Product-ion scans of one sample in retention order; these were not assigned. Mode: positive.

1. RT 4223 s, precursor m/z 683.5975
143.016 999
115.021 464
552.607 140
201.127 64
161.026 62

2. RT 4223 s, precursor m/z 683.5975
413.265 999
431.298 103
552.667 55

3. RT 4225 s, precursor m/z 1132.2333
580.637 999
552.606 988
296.330 291
562.626 73
324.362 71
534.595 62
352.393 43

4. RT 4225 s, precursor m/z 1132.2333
580.793 999
552.774 990
553.567 242
581.540 234

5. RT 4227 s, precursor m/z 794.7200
549.517 999
523.493 709
521.528 607
495.484 528
577.552 150
777.774 132
535.513 70
537.532 50

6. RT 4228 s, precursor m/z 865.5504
491.435 999
473.453 602
339.957 127
848.536 88
847.886 73
847.052 42

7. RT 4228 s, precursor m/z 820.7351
549.505 999
521.482 518
575.536 356
803.757 219
547.587 208

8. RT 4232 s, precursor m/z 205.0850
205.085 999
147.001 693
175.030 650
177.186 641
101.863 542

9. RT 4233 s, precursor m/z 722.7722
705.755 999
687.770 591
704.797 291
669.795 170
647.640 130

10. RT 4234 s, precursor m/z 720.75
184.073 999
464.481 72
702.741 59

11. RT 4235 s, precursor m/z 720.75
703.593 999
685.801 209
702.276 51
184.021 49
353.240 42
367.367 42
395.457 40

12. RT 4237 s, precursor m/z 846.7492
575.538 999
547.497 617
829.758 353
549.511 211
601.562 150
573.565 114
603.560 42

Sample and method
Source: Homo sapiens
Mass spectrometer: LTQ Orbitrap Velos
Study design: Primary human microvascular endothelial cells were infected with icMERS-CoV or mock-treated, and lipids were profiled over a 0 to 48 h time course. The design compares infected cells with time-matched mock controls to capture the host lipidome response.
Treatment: icMERS-CoV infection
Material: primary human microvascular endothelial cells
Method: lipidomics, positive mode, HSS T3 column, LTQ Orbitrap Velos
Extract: MPLEx chloroform phase (lipids)
Time: 12 h
Project: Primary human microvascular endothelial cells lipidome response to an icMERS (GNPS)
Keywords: omics, lipidomics, MERS-CoV
Accession: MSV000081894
